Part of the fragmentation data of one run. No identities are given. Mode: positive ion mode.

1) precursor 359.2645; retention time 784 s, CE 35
mz;Int.
129.040;0.222
130.034;0.322
147.053;1.000
175.116;0.056
185.071;0.130
213.078;0.246
246.276;0.135
260.233;0.077
324.233;0.305
341.138;0.174
342.188;0.137

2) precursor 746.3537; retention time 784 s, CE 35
mz;Int.
368.381;0.050
530.367;0.250
584.380;0.041
692.376;1.000
710.418;0.289
728.272;0.410
729.477;0.047

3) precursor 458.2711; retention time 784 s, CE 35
mz;Int.
157.084;0.055
203.198;0.090
211.181;0.238
228.178;0.161
239.088;0.255
256.198;0.273
302.309;0.044
353.269;0.061
371.400;0.189
396.308;0.171
423.263;0.062
439.329;0.041
440.392;1.000
441.401;0.430

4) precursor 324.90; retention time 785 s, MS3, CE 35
mz;Int.
144.963;0.768
162.985;0.172
177.331;0.347
252.890;0.240
261.029;0.184
288.790;1.000
295.237;0.198

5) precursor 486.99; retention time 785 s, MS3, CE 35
mz;Int.
163.012;0.106
271.079;0.053
280.645;0.065
324.925;1.000
438.694;0.106
469.012;0.101

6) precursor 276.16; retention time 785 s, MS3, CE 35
mz;Int.
129.063;0.878
231.174;1.000
259.182;0.962

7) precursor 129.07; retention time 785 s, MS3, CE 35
mz;Int.
83.919;1.000
101.005;0.201

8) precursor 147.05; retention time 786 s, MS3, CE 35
mz;Int.
129.129;0.105
130.022;1.000

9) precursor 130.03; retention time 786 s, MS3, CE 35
mz;Int.
83.915;1.000

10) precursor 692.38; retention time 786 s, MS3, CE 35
mz;Int.
350.250;0.086
368.311;0.372
530.285;1.000
572.331;0.072

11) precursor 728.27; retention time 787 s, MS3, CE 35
mz;Int.
296.120;0.060
338.407;0.091
346.973;0.065
371.394;0.200
456.054;0.065
470.386;0.125
485.148;0.177
487.227;0.056
488.435;0.276
524.770;0.208
530.371;0.048
547.126;0.259
551.490;0.127
554.114;0.056
558.302;0.084
566.141;0.061
572.328;0.110
582.183;0.178
599.790;0.104
630.484;0.043
665.541;0.086
683.176;0.087
684.588;0.069
692.357;1.000
693.216;0.173
697.492;0.128
710.494;0.999
711.592;0.233

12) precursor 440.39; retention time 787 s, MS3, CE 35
mz;Int.
156.851;0.092
211.199;0.461
239.087;0.487
256.246;0.072
271.190;0.057
282.262;0.052
294.343;0.130
327.571;0.049
336.286;0.114
337.323;0.053
353.360;0.265
355.313;0.093
382.251;0.055
388.364;0.075
396.364;1.000
405.492;0.237
406.418;0.304
422.360;0.791
423.410;0.681

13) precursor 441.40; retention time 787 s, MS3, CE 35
mz;Int.
195.358;0.066
202.968;0.049
211.124;0.660
239.176;1.000
302.040;0.048
379.350;0.103
406.392;0.045
423.198;0.258
424.186;0.162

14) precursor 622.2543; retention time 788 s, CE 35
mz;Int.
288.870;0.067
306.843;0.041
324.379;0.219
325.039;1.000
342.854;0.102
486.961;0.784
505.111;0.069
603.361;0.053
604.335;0.069

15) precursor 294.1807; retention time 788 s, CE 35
mz;Int.
128.980;0.364
147.021;0.057
231.162;0.243
259.236;0.041
276.179;1.000
277.285;0.196

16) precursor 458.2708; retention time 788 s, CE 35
mz;Int.
157.055;0.042
203.123;0.090
211.116;0.244
228.133;0.146
239.181;0.186
256.182;0.225
353.269;0.043
371.347;0.173
396.413;0.139
423.343;0.044
439.381;0.051
440.356;1.000
441.349;0.396

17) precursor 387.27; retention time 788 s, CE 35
mz;Int.
158.027;0.101
175.069;1.000
185.077;0.090
213.075;0.244
257.228;0.081
352.395;0.596
369.315;0.223
370.291;0.474

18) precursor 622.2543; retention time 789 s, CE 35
mz;Int.
324.873;1.000
326.006;0.075
343.025;0.099
486.287;0.133
486.999;0.570
487.975;0.049
504.893;0.085
604.387;0.135
605.397;0.097

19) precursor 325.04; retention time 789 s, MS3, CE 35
mz;Int.
126.909;0.095
144.996;0.191
162.850;1.000
270.982;0.116
288.828;0.138
306.214;0.063
307.143;0.069

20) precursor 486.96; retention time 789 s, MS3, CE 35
mz;Int.
204.163;0.097
324.471;1.000
325.278;0.448

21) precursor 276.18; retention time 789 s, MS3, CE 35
mz;Int.
128.974;0.747
231.107;1.000
259.225;0.686

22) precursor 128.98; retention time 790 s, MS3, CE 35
mz;Int.
84.004;1.000
101.081;0.125

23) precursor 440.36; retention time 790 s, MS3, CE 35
mz;Int.
157.063;0.041
183.136;0.056
211.140;0.284
227.046;0.042
239.163;0.496
256.249;0.078
266.285;0.069
294.254;0.117
310.087;0.046
311.268;0.046
335.604;0.055
337.196;0.052
341.323;0.178
353.353;0.392
355.228;0.282
388.243;0.107
396.454;1.000
405.322;0.188
406.257;0.120
412.436;0.101
422.317;0.817
423.374;0.943

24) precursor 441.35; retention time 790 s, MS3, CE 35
mz;Int.
168.193;0.102
211.270;1.000
239.204;0.659
312.265;0.065
336.336;0.056
341.566;0.082
353.238;0.046
368.979;0.040
419.326;0.064
423.348;0.377

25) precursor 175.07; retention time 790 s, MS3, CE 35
mz;Int.
59.832;0.187
115.861;0.484
130.091;0.384
157.015;1.000
157.988;0.955

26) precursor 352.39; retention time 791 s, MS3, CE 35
mz;Int.
194.858;0.041
235.766;0.114
274.189;0.092
291.295;0.373
292.378;1.000
308.459;0.089
334.359;0.575
335.315;0.137

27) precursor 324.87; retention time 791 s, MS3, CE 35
mz;Int.
163.048;1.000
252.801;0.535
289.122;0.281
307.126;0.125

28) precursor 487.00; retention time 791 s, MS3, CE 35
mz;Int.
162.863;0.294
206.215;1.000
325.212;0.428
450.217;0.401
469.481;0.543

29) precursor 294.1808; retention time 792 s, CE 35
mz;Int.
128.995;0.354
147.075;0.072
231.122;0.243
259.158;0.051
276.175;1.000
277.280;0.187

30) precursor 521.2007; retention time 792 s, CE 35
mz;Int.
208.934;0.057
226.008;0.135
227.054;0.051
243.100;0.101
244.055;0.185
261.066;1.000
375.114;0.526
390.281;0.070
393.246;0.052
406.194;0.040
476.127;0.046
485.351;0.112
486.238;0.082
502.484;0.079
503.272;0.496
504.196;0.720
512.488;0.052

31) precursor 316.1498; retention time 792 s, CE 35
mz;Int.
140.985;0.197
148.022;0.132
168.921;0.814
226.046;0.080
245.076;1.000
298.050;0.189
299.153;0.045

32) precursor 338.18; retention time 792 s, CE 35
mz;Int.
157.017;0.100
158.151;0.046
175.042;0.160
206.081;0.119
243.177;0.108
278.196;0.055
279.115;0.151
303.249;0.088
320.286;0.252
321.218;1.000

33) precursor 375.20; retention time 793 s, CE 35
mz;Int.
130.032;0.054
158.100;0.108
175.119;0.311
227.120;0.100
228.193;0.041
245.136;0.590
260.294;0.068
262.233;0.115
297.205;0.051
327.232;0.137
333.292;0.072
339.247;0.236
340.195;0.266
341.211;0.045
345.264;0.067
357.262;1.000
358.203;0.095

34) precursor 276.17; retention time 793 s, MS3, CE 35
mz;Int.
83.957;0.042
129.025;0.755
231.114;1.000
258.570;0.084
259.236;0.621

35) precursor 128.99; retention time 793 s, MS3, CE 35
mz;Int.
83.976;1.000
100.986;0.084
111.178;0.067

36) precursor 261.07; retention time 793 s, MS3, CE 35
mz;Int.
213.111;0.040
225.952;0.338
227.119;0.058
233.098;0.061
243.078;0.532
244.120;1.000

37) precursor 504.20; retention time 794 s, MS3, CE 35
mz;Int.
188.037;0.063
215.946;0.070
226.991;0.046
233.154;0.160
242.713;0.044
244.081;0.134
261.060;1.000
337.228;0.065
355.092;0.193
373.276;0.247
376.120;0.304
383.415;0.045
391.269;0.050
393.191;0.085
428.062;0.120
459.123;0.097
468.309;0.044
469.225;0.061
476.104;0.111
485.683;0.087
486.350;0.605
487.309;0.204

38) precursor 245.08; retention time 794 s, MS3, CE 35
mz;Int.
69.964;0.156
115.999;0.091
148.008;1.000
199.082;0.134
227.148;0.810

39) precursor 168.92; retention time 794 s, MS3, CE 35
mz;Int.
70.049;0.040
141.005;1.000

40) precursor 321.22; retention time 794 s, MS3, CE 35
mz;Int.
139.960;0.049
158.026;0.088
206.127;0.158
275.253;0.158
278.185;1.000
304.243;0.445

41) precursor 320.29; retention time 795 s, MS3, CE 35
mz;Int.
158.166;0.090
225.308;0.065
232.288;0.052
245.304;0.061
260.362;0.213
261.198;0.459
275.239;0.311
278.264;0.676
303.278;1.000
304.248;0.483

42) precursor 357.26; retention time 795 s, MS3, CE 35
mz;Int.
147.031;0.091
175.163;0.041
185.120;0.058
209.975;0.187
226.909;0.255
244.207;0.284
315.259;0.042
327.249;0.262
339.246;1.000
340.195;0.081

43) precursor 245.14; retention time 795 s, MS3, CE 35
mz;Int.
112.866;0.041
116.062;0.081
129.992;1.000
158.040;0.665
184.137;0.043
198.207;0.043
200.033;0.056
202.239;0.098
210.140;0.092
227.108;0.527
228.147;0.168

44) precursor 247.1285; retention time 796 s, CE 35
mz;Int.
147.961;1.000
229.129;0.181

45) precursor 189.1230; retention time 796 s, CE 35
mz;Int.
71.915;1.000
170.950;0.083

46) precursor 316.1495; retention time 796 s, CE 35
mz;Int.
130.020;0.042
140.939;0.177
147.977;0.169
168.911;0.832
226.144;0.043
245.124;1.000
298.131;0.211

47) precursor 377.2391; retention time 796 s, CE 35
mz;Int.
184.947;0.091
189.072;0.219
200.994;0.081
211.266;0.050
212.945;0.089
245.109;0.052
246.100;0.069
247.071;0.110
262.253;0.054
263.949;0.048
272.181;0.047
327.916;0.089
341.142;0.130
342.198;0.097
345.286;0.042
357.378;0.047
359.290;0.694
360.163;0.093
368.032;1.000
368.848;0.106

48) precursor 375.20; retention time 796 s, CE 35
mz;Int.
130.073;0.054
158.141;0.126
175.047;0.237
227.161;0.102
228.125;0.102
242.115;0.181
243.172;0.087
245.141;0.571
260.291;0.086
262.161;0.063
297.220;0.063
310.247;0.054
327.273;0.102
339.237;0.270
340.212;0.285
345.239;0.078
357.224;1.000
358.208;0.124

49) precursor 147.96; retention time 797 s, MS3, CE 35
mz;Int.
101.895;0.151
129.973;1.000

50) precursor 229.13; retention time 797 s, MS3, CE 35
mz;Int.
72.072;0.232
126.193;0.048
182.990;0.088
201.194;1.000
211.936;0.538

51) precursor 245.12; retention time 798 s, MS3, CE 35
mz;Int.
130.005;0.213
147.983;0.867
198.956;0.291
227.138;1.000

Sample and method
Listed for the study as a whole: food metagenome, blank sample
MS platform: LTQ-FT (Thermo Fisher Scientific)
Sample: organism: food metagenome; food: Natto
Data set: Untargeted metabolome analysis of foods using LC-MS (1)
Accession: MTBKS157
